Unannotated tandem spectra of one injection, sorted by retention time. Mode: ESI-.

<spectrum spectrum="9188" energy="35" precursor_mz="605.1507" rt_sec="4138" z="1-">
<MZ>269.0617 270.1101 271.1930 272.1327 312.0744 406.0662 431.1800 443.1964 444.2026 455.2507 456.1625 473.2211 474.1364 545.5638 546.3564 559.7789 563.5981 564.2603 572.1585 585.9046 587.9741 588.7930</MZ>
<intensity>100 98 3 1 6 3 3 2 9 2 3 14 55 15 38 3 23 86 1 2 2 1</intensity>
</spectrum>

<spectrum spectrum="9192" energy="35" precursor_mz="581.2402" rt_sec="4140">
<MZ>239.1478 269.0498 280.9771 285.1896 319.0561 381.0679 493.2456 537.2449</MZ>
<intensity>8 1 3 16 2 1 3 100</intensity>
</spectrum>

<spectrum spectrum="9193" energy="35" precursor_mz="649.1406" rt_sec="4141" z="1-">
<MZ>251.1686 304.8045 336.9988 397.1656 398.4859 415.3540 425.9158 488.5786 489.9166 504.6523 526.4875 530.4682 544.4981 547.4864 569.4448 588.7308 590.1343 604.3886 606.2471 614.1865 618.4157 630.5627</MZ>
<intensity>2 2 1 10 3 7 3 3 2 6 1 2 5 1 2 1 4 8 100 4 6 1</intensity>
</spectrum>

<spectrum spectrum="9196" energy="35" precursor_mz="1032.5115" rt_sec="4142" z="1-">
<MZ>306.0056 307.0451 308.1130 415.3473 667.0810 685.4457 699.7240 702.0632 723.2795 757.4384 771.4985 780.4788 816.6752 901.1780 927.6705 944.9205 953.1388 970.2926 977.8967 987.7097 995.9869 1014.3895</MZ>
<intensity>5 4 100 4 18 3 2 3 4 10 4 8 2 2 3 10 5 16 4 3 3 29</intensity>
</spectrum>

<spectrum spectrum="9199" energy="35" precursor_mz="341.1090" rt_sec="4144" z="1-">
<MZ>100.8872 113.0280 118.9895 130.9725 143.0052 149.0072 161.0154 179.0088 183.0121 265.2448 267.1483 279.0245 281.0804 294.8872 296.2851 297.0530 310.6825 313.6796 322.3439 323.3339 325.2069 326.3432</MZ>
<intensity>3 17 11 9 15 3 12 100 2 3 2 2 2 3 3 11 3 2 11 32 15 3</intensity>
</spectrum>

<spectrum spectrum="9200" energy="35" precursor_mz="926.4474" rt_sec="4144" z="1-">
<MZ>281.2446 299.1450 327.2371 351.0796 394.2942 517.3592 561.2455 587.3492 588.2050 648.3678 649.3117 666.2105 677.1727 778.5047 795.4737 821.4738 839.4642 860.5173 864.0256 882.4831 894.6577 908.4501</MZ>
<intensity>6 14 2 3 2 13 3 4 7 6 2 4 2 5 9 36 100 4 2 18 2 97</intensity>
</spectrum>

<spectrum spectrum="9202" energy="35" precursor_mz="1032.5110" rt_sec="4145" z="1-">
<MZ>306.0879 308.2165 352.3377 415.1982 568.4034 638.5957 667.2766 685.3987 702.0389 754.3148 819.5234 821.0975 823.5099 858.0343 896.4115 944.4116 945.2009 970.7666 972.3756 978.3877 1013.9513 1014.6167</MZ>
<intensity>17 100 4 6 5 5 6 9 3 4 7 6 10 6 12 3 6 26 9 15 22 22</intensity>
</spectrum>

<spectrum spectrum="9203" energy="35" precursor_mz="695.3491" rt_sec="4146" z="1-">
<MZ>279.2900 308.9299 397.1134 399.2934 415.2961 425.7640 458.2216 473.0764 499.2003 582.3570 597.3082 619.4360 627.2355 630.9701 646.8065 649.2182 651.1122 659.2219 674.9709 676.1149 676.7296 677.5193</MZ>
<intensity>18 3 9 7 7 3 4 5 3 3 5 4 7 96 8 100 12 3 3 2 6 3</intensity>
</spectrum>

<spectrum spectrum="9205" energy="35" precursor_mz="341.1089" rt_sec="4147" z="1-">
<MZ>113.0336 118.8605 125.0658 130.9804 134.9954 142.9976 149.0752 156.9164 160.9267 178.8934 182.9901 184.8973 227.2265 277.3371 281.1242 295.1052 297.3201 298.0073 313.2458 323.2510 324.3624 325.2460</MZ>
<intensity>22 11 2 4 2 19 3 2 20 100 2 2 2 2 3 4 16 4 3 45 3 10</intensity>
</spectrum>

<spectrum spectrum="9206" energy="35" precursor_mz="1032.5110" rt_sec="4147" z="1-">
<MZ>305.9948 308.2834 397.2783 545.4034 587.2206 606.0840 683.8125 703.3665 713.0462 767.4376 823.3665 840.9829 843.2728 900.4962 901.2677 935.1532 937.3651 953.4385 971.4806 1002.9664 1015.1294 1015.9980</MZ>
<intensity>6 100 9 6 11 8 8 38 18 14 11 14 22 9 39 46 8 17 13 11 29 6</intensity>
</spectrum>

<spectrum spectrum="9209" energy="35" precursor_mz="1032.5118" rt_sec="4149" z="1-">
<MZ>287.1811 290.2222 307.0023 308.1523 478.8430 576.0139 657.9393 701.5093 732.0193 801.3134 804.7008 867.6113 901.1510 908.7147 912.6783 914.2803 945.8025 948.2826 970.7990 987.0187 1014.2390 1014.8792</MZ>
<intensity>8 12 9 100 4 5 6 6 8 12 24 14 13 8 8 7 4 21 7 13 20 16</intensity>
</spectrum>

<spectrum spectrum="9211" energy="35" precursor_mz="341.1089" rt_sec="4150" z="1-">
<MZ>100.9880 112.9634 118.9834 130.8625 134.9478 142.9859 148.9118 160.9741 178.9069 183.1084 184.9615 197.8680 212.1425 235.2480 279.0024 281.1773 284.2687 295.1752 296.1901 297.1313 297.8280 323.1133</MZ>
<intensity>4 16 9 4 2 18 5 14 100 7 2 2 2 3 5 9 3 5 2 14 2 41</intensity>
</spectrum>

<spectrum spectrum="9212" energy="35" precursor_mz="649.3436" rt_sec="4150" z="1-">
<MZ>234.9218 253.1170 287.0067 397.1828 415.1848 605.1584</MZ>
<intensity>2 2 1 30 11 100</intensity>
</spectrum>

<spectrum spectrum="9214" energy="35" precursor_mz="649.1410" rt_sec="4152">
<MZ>252.9583 287.1389 305.1461 397.1600 415.2487 605.2614 607.0951</MZ>
<intensity>4 1 2 37 18 100 1</intensity>
</spectrum>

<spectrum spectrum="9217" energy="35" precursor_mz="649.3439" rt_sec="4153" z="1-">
<MZ>234.9587 252.9852 305.1818 397.1723 415.2322 605.2747</MZ>
<intensity>2 2 1 27 12 100</intensity>
</spectrum>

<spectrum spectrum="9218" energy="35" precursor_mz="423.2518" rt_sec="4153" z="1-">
<MZ>167.0520 255.3118</MZ>
<intensity>2 100</intensity>
</spectrum>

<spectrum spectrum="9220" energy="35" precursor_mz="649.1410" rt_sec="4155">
<MZ>235.1779 253.1366 287.0451 305.1614 397.2061 415.2475 588.2974 605.1353 606.0017</MZ>
<intensity>1 1 2 1 45 17 1 100 3</intensity>
</spectrum>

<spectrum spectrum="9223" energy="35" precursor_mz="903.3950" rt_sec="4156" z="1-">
<MZ>504.4119 735.9728 736.5760 738.0112 823.2514 825.4578 859.3770 867.2791</MZ>
<intensity>2 5 5 2 100 5 1 9</intensity>
</spectrum>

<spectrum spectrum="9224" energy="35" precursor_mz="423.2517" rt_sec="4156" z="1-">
<MZ>167.1006 255.2511 405.2593</MZ>
<intensity>1 100 1</intensity>
</spectrum>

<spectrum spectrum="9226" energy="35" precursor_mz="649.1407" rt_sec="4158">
<MZ>235.0907 251.2731 253.0860 287.3498 305.2377 397.2669 414.7014 415.3049 588.1293 589.4286 605.2661 631.2852</MZ>
<intensity>1 3 2 1 1 29 1 11 1 2 100 1</intensity>
</spectrum>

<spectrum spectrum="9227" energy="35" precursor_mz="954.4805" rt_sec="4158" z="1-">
<MZ>291.2559 309.1123 310.1969 327.2645 353.2874 471.2748 545.1938 546.2248 563.3272 571.3478 589.2767 676.2933 694.3076 740.5458 792.4720 823.4551 849.4803 867.3362 875.7416 893.4073 910.3535 936.3587</MZ>
<intensity>3 10 12 39 6 3 20 8 10 4 8 4 4 5 3 8 67 100 3 7 32 89</intensity>
</spectrum>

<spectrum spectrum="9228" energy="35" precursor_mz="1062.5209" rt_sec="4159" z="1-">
<MZ>306.1544 308.0098 376.1674 407.4590 667.4562 713.3365 788.8923 840.5457 915.0607 931.6632 933.5748 972.3486 982.2202 999.9044 1000.5680 1008.2656 1014.6576 1016.0239 1025.3693 1026.3311 1043.8723 1044.5242</MZ>
<intensity>7 81 15 10 7 7 8 5 8 6 14 8 9 18 50 6 5 12 5 23 23 100</intensity>
</spectrum>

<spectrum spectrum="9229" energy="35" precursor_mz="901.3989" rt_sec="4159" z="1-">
<MZ>466.2225 486.4166 502.0247 504.3198 734.2549 735.5462 736.4275 770.4565 780.4579 814.2333 821.3385 822.8182 823.4262 835.4843 857.3022 865.3524 867.2816 883.2332</MZ>
<intensity>2 1 3 3 9 2 12 2 2 2 91 9 100 2 3 15 17 2</intensity>
</spectrum>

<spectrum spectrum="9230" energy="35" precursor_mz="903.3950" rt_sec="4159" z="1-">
<MZ>486.2855 504.3549 591.1357 736.3349 816.2177 823.3510 825.3790 849.3377 867.2717</MZ>
<intensity>1 2 2 14 1 100 6 1 12</intensity>
</spectrum>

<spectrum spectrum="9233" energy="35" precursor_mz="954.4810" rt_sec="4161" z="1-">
<MZ>309.1938 310.2265 327.2125 353.2402 545.2849 546.2375 563.2048 589.2377 676.4424 694.3860 792.3810 806.3246 823.4446 833.5682 849.4873 866.7807 867.4746 892.8334 893.4931 910.4197 935.7578 936.4300</MZ>
<intensity>9 14 47 7 21 5 18 8 7 6 6 4 15 4 71 16 100 4 8 29 15 79</intensity>
</spectrum>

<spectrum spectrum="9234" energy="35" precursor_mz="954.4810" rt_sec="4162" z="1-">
<MZ>310.1560 327.2437 328.1575 480.3176 527.9696 545.3168 546.3545 590.4917 651.2110 694.2451 695.3602 807.4810 824.4460 849.6462 850.5323 867.7955 868.5482 894.5981 911.4464 936.3568 937.3943 938.1996</MZ>
<intensity>12 36 13 5 5 6 10 7 5 5 6 4 9 12 57 21 100 7 30 6 99 4</intensity>
</spectrum>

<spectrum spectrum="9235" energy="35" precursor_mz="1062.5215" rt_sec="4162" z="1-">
<MZ>306.1029 308.1501 437.2344 451.4121 546.4652 735.6056 753.3389 789.4438 838.5490 870.7003 871.6111 933.3301 957.5183 976.1901 982.5470 987.9324 1000.3545 1008.1001 1015.7427 1026.3250 1043.3840 1044.2814</MZ>
<intensity>12 95 10 4 3 4 4 5 5 3 8 22 7 3 10 5 50 5 14 73 18 100</intensity>
</spectrum>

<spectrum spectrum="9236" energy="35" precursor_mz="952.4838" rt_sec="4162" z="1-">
<MZ>308.2044 324.6666 325.2930 451.3350 543.2743 544.2520 561.2602 569.3831 587.2089 648.3914 692.2715 790.2696 804.3996 821.4563 833.5414 847.4244 865.4080 891.5497 907.8796 908.4974 933.7869 934.4373</MZ>
<intensity>13 3 41 3 15 5 8 2 9 3 7 4 5 10 4 67 100 7 7 19 3 80</intensity>
</spectrum>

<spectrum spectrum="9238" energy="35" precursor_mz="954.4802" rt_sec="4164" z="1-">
<MZ>309.1889 310.2133 325.2648 327.1523 353.2656 545.2848 546.3611 563.3455 589.2960 676.2030 694.2820 806.4446 823.3181 833.4809 848.7037 849.5722 866.6647 867.4893 893.4378 909.8107 910.4932 936.2578</MZ>
<intensity>7 10 3 45 4 17 4 11 8 6 5 3 15 3 15 67 16 100 8 5 26 82</intensity>
</spectrum>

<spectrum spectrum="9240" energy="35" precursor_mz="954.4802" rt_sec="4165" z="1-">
<MZ>309.2832 310.1824 327.1919 328.2535 545.2758 546.2900 563.1787 564.2903 571.4532 589.2228 677.1942 695.4280 824.4670 849.3332 850.4085 867.3395 868.3957 894.5324 910.7213 911.4886 936.3472 937.4170</MZ>
<intensity>5 11 32 15 8 13 5 6 4 6 4 6 9 16 75 29 100 7 12 20 20 100</intensity>
</spectrum>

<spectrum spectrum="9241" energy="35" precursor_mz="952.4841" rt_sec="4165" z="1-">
<MZ>290.1937 307.3174 308.3011 325.2263 469.3233 543.3367 544.2761 561.2650 569.4700 587.2280 648.4866 674.2866 692.2983 790.4370 804.3693 821.4445 847.4096 865.4161 891.3597 907.8174 908.4782 934.4029</MZ>
<intensity>5 8 6 38 4 18 5 5 5 7 3 9 10 3 3 9 76 100 8 5 21 86</intensity>
</spectrum>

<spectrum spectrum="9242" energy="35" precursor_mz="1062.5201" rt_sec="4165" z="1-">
<MZ>306.1597 308.1396 375.6625 590.5177 594.5382 727.0129 735.6273 745.1775 753.0505 771.2769 784.8839 879.4226 933.4913 982.4657 999.4684 1000.3612 1008.4968 1016.6112 1026.4141 1041.5272 1042.5176 1044.3064</MZ>
<intensity>16 65 9 3 2 6 2 2 4 9 4 4 9 32 13 53 6 2 18 3 3 100</intensity>
</spectrum>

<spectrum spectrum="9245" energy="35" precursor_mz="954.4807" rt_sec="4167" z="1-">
<MZ>309.1538 310.1504 327.2273 328.3014 353.1644 545.4131 546.3436 563.3027 564.2086 589.3343 676.3568 695.3486 823.5913 824.4245 849.3746 850.4775 867.3358 868.4367 894.3724 911.3012 936.3506 937.3978</MZ>
<intensity>5 12 39 11 5 9 9 5 6 4 4 4 4 4 14 49 21 100 8 20 11 90</intensity>
</spectrum>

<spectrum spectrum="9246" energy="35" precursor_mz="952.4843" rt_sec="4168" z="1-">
<MZ>307.3152 308.3338 325.2035 350.0529 469.2443 526.3098 543.3566 544.4207 561.4180 587.1967 674.3769 692.2998 738.5063 803.5737 804.3386 821.4634 847.3736 865.5042 891.5227 908.4251 934.3337 935.8751</MZ>
<intensity>7 3 33 2 2 3 15 2 5 6 4 3 2 2 3 7 53 100 5 18 63 2</intensity>
</spectrum>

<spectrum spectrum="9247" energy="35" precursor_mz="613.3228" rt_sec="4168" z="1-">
<MZ>211.2708 252.9667 359.2953 377.1550 401.3013 419.2570 429.2217 447.1954 569.3738 592.9968 595.2784</MZ>
<intensity>4 1 6 2 2 1 1 3 3 1 100</intensity>
</spectrum>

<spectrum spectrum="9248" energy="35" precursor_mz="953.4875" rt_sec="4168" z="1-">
<MZ>308.2266 309.1829 325.1192 326.1278 367.1494 470.3987 543.4835 544.4265 561.2028 587.2569 588.1898 791.5596 804.8757 848.2803 849.2081 864.5294 865.4501 866.5214 892.4485 908.8203 909.6284 935.2714</MZ>
<intensity>7 7 28 21 4 4 10 18 5 6 12 5 4 79 7 5 14 81 6 6 26 100</intensity>
</spectrum>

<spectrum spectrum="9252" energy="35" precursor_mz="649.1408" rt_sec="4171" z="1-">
<MZ>252.7345 397.2408 398.2458 402.3814 404.2808 415.0735 420.3926 465.3107 489.3661 501.4032 525.5347 594.9733 595.7652 596.4396 603.2214 605.0483 606.1816 613.1446 614.0717 617.2796 620.2137 631.3416</MZ>
<intensity>2 15 2 1 3 8 2 1 3 2 1 10 4 6 6 11 100 7 4 3 2 4</intensity>
</spectrum>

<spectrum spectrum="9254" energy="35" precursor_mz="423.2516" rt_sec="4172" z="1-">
<MZ>143.1644 167.0922 185.0173 187.2141 189.0713 231.2669 235.0173 239.1109 301.1101 320.8903 363.1394 365.0179 377.1644 378.6701 379.4260 391.3915 392.4669 393.1032 402.2435 402.9012 405.2221 406.2477</MZ>
<intensity>10 100 61 15 8 8 12 7 10 10 16 9 47 18 55 9 22 11 11 23 59 25</intensity>
</spectrum>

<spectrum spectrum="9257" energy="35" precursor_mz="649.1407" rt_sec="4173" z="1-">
<MZ>226.9973 268.9293 275.0838 307.2416 375.2408 396.9088 433.9811 466.2721 548.1761 563.1365 572.3699 595.4396 596.4236 601.9000 604.2029 605.4908 606.2931 613.1713 614.1006 619.4433 631.0745 632.1452</MZ>
<intensity>2 2 3 2 2 3 3 2 2 3 2 7 13 2 10 12 100 4 3 3 2 10</intensity>
</spectrum>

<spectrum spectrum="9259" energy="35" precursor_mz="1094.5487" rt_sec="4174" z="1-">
<MZ>327.1887 707.2919 708.2706 725.3143 751.4693 856.5646 880.3461 932.4191 946.3248 962.8901 963.5250 973.5510 988.6593 989.5629 1006.4832 1007.4801 1032.7859 1033.5477 1049.9634 1050.6189 1075.2542 1076.5229</MZ>
<intensity>10 20 4 6 6 4 4 4 4 9 19 4 9 60 7 100 4 7 5 16 8 83</intensity>
</spectrum>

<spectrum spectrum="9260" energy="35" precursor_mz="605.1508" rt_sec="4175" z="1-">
<MZ>269.0330 270.1825 280.3019 283.1636 311.0987 312.0862 353.2081 402.0967 432.2386 444.1832 455.0831 456.1802 473.0589 474.2122 543.2207 545.1584 546.2066 562.1412 563.3498 564.3046 587.9844 590.8444</MZ>
<intensity>83 73 1 2 3 6 1 2 4 8 2 3 10 41 2 5 39 3 11 100 1 1</intensity>
</spectrum>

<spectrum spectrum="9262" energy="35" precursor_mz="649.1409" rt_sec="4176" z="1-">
<MZ>397.0217 413.3494 415.1088 416.3860 446.8745 465.4918 512.5528 538.0947 548.9209 566.2803 581.5090 589.7408 595.2908 596.6932 603.2310 605.7557 606.3687 613.2085 614.1475 622.7978 631.2368 639.9825</MZ>
<intensity>5 2 2 3 2 2 2 2 2 5 4 2 17 4 4 8 100 16 8 4 8 2</intensity>
</spectrum>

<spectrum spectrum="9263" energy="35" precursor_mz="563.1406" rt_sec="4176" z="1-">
<MZ>269.0865 293.0677 311.1757 413.2214 431.2424 443.2559 519.1642</MZ>
<intensity>100 1 3 2 15 3 1</intensity>
</spectrum>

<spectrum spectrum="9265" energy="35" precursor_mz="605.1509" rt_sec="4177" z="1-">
<MZ>269.0732 270.2056 271.2215 311.2191 312.0948 443.1622 444.3508 455.3608 456.1484 473.4385 474.1960 475.3012 545.3998 546.2173 547.1788 560.1517 562.4943 563.7027 564.3384 569.6995 570.3055 587.3804</MZ>
<intensity>89 100 2 4 5 3 4 2 7 17 30 3 15 52 1 2 4 34 86 1 2 3</intensity>
</spectrum>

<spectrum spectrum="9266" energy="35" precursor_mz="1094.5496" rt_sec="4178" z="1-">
<MZ>326.6819 327.3279 707.4584 725.2457 838.3595 856.2179 880.6904 932.5712 963.7140 967.5974 971.7286 989.3129 989.9435 990.6774 1007.4780 1033.5288 1049.8575 1050.4985 1075.6665 1076.4128 1077.2336 1094.5580</MZ>
<intensity>3 10 5 6 5 3 2 4 8 2 3 50 6 2 100 12 2 12 9 70 2 3</intensity>
</spectrum>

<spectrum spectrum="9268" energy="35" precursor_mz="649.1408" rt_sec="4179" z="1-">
<MZ>453.9984 525.1713 595.3539 602.8581 605.1954 606.5627 612.7630 613.3969 630.5607</MZ>
<intensity>1 1 7 1 100 1 2 3 1</intensity>
</spectrum>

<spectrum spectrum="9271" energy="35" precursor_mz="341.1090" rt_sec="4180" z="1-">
<MZ>100.8813 113.0398 119.0047 131.0923 143.0176 161.0403 178.9498 183.1640 184.1824 214.1678 221.2379 235.2727 243.1399 251.1792 268.0375 280.9153 287.0928 295.2239 297.1047 307.2486 323.1836 325.2294</MZ>
<intensity>3 16 10 5 6 13 100 2 3 2 5 3 3 2 3 4 2 3 16 2 39 6</intensity>
</spectrum>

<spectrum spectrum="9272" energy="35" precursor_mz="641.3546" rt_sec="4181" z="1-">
<MZ>211.1566 429.3767 447.3470 461.2831 465.3210 545.2313 553.1827 565.5942 594.8639 595.4733 597.0848 604.8483 609.3240 623.3412 632.2694</MZ>
<intensity>3 2 4 1 1 2 1 1 1 1 3 2 5 100 3</intensity>
</spectrum>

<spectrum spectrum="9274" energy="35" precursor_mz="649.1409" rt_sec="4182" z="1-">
<MZ>586.4454 595.3624 603.2972 605.2192 613.3542 631.1708</MZ>
<intensity>2 9 2 100 4 2</intensity>
</spectrum>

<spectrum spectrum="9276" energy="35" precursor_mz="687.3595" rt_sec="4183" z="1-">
<MZ>255.2181 256.2724 263.3246 279.2691 280.3215 424.3877 429.1832 448.1924 469.2239 507.2588 555.4720 575.1149 586.3232 591.3749 623.3322 625.7974 640.7064 641.3797 651.2342 660.5632 663.6108 669.4396</MZ>
<intensity>16 36 10 100 57 17 12 11 19 20 32 14 11 13 29 16 24 28 15 13 19 24</intensity>
</spectrum>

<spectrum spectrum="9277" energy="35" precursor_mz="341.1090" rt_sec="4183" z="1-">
<MZ>100.9270 112.9390 118.9050 130.9002 143.0152 160.9861 163.9826 179.0248 183.0779 183.9716 255.1013 280.9601 295.1034 297.1332 299.1827 305.3474 309.1860 313.2149 321.3419 323.3534 325.2824 326.1195</MZ>
<intensity>4 15 12 15 20 19 4 100 4 6 2 3 3 11 3 3 3 3 2 29 10 4</intensity>
</spectrum>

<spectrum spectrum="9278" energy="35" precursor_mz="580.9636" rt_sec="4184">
<MZ>169.1202 239.0375 281.0864 285.1144 319.0594 330.9601 332.2180 369.0907 381.0028 429.7563 431.0872 493.0347 509.3465 520.5437 533.1613 534.2843 536.0436 537.3201 541.7812 544.3229 546.3138 563.3180</MZ>
<intensity>19 42 100 11 12 36 23 12 53 12 16 13 29 48 10 10 13 73 17 12 13 14</intensity>
</spectrum>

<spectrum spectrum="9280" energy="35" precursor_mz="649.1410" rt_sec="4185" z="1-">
<MZ>359.0147 455.3854 487.0014 503.4423 569.7390 585.7305 588.0840 595.2939 602.2673 605.1917 606.4079 613.2934 631.1395</MZ>
<intensity>1 2 2 1 1 1 2 6 3 100 2 9 3</intensity>
</spectrum>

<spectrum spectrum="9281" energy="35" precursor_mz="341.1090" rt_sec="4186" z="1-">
<MZ>101.0147 112.9507 118.9635 130.9137 143.0338 148.9533 161.0649 164.0630 178.9621 184.1930 255.1391 269.1915 283.0950 295.1497 297.0784 307.2772 309.3616 321.2407 322.3588 323.1801 325.2653 326.2321</MZ>
<intensity>9 19 16 7 27 11 16 4 100 4 4 4 5 4 24 3 4 7 15 39 19 5</intensity>
</spectrum>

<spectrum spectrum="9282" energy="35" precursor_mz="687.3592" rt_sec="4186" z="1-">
<MZ>255.2867 279.2099 280.2862 385.7449 423.3317 435.9830 473.2138 494.9988 501.3983 525.6437 563.3813 586.9563 603.0462 613.4552 621.9877 623.4103 631.3539 640.8614 641.4924 642.9404 654.3654 678.0627</MZ>
<intensity>32 100 61 8 6 7 9 10 6 10 9 8 9 7 6 6 6 23 8 12 9 11</intensity>
</spectrum>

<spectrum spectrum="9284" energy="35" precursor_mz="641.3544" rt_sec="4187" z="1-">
<MZ>211.1893 310.9921 405.4879 460.2507 517.4324 527.5141 528.3644 565.4553 595.0743 596.9443 597.6355 605.4282 608.7985 609.6334 610.2717 623.4272</MZ>
<intensity>4 1 4 1 1 2 1 1 4 1 1 1 2 1 2 100</intensity>
</spectrum>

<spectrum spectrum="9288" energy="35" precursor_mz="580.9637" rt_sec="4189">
<MZ>218.8455 281.0598 285.3212 318.9786 331.0176 338.2049 368.9935 380.8421 413.3105 483.3050 495.4779 520.3300 523.3050 534.1089 536.2439 537.2661 544.3885 550.5467 558.8621 562.3319 563.2572 571.2560</MZ>
<intensity>9 65 11 27 56 7 6 45 6 8 8 10 9 9 11 100 9 8 9 12 32 7</intensity>
</spectrum>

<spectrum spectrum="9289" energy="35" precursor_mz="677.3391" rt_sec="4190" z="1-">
<MZ>211.0481 273.2119 363.3448 369.0428 457.1536 505.0256 513.1508 575.2065 581.5922 593.0783 596.1154 612.8722 617.0921 623.3891 630.9958 632.8561 633.4884 641.3949 646.0565 646.9544 657.3931 659.2663</MZ>
<intensity>18 12 7 13 12 15 11 32 15 14 8 19 62 67 8 16 27 23 16 14 8 100</intensity>
</spectrum>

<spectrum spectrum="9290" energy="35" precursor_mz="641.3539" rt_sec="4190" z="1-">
<MZ>211.1503 405.3065 429.4224 447.2410 483.2382 557.2538 565.3080 595.0629 597.2529 609.1918 613.1849 618.2155 620.7473 623.3884</MZ>
<intensity>5 2 3 3 1 2 4 3 3 2 2 2 1 100</intensity>
</spectrum>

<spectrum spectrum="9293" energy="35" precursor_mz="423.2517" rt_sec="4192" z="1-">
<MZ>166.9597 255.2207</MZ>
<intensity>1 100</intensity>
</spectrum>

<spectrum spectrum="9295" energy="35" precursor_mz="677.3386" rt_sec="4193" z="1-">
<MZ>201.1454 381.3113 426.4059 509.1992 516.4207 539.0911 591.1533 593.1483 596.8017 603.2524 604.8705 613.1902 617.3564 619.0869 623.2820 627.5554 633.6389 635.4155 644.5690 653.6525 657.1295 659.2992</MZ>
<intensity>11 19 8 6 9 8 22 36 8 6 16 47 13 14 100 13 6 7 20 24 6 34</intensity>
</spectrum>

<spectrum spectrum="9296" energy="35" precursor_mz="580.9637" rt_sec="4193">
<MZ>253.1942 269.1438 281.1091 307.0992 319.0853 330.9659 338.1066 381.0093 390.4612 410.4590 417.3453 431.0467 435.2783 461.2780 462.1801 483.9838 495.1020 509.4174 523.3782 537.2251 561.3292 563.2986</MZ>
<intensity>12 29 58 14 42 57 9 90 11 12 9 17 11 18 10 19 24 48 23 100 12 17</intensity>
</spectrum>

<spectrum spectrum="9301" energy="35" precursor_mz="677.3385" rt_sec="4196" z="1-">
<MZ>397.6863 401.0959 417.6520 440.3094 463.4750 487.1904 505.2271 561.7151 562.5033 573.1972 591.9504 593.1298 597.5317 602.5375 613.0740 617.1551 623.3441 631.0155 633.4316 635.4069 639.3452 659.3035</MZ>
<intensity>33 20 18 26 21 20 90 69 47 27 37 100 23 50 33 18 56 77 80 23 37 93</intensity>
</spectrum>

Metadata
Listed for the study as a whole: Petroselinum crispum, blank sample
Instrument: LTQ-FT (Thermo Fisher Scientific)
Sample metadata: treatment: greenhouse grown, 34S labeled; cultivar: Paramount; tissue: shoot
Study: LC-MS analysis of parsley
Accession: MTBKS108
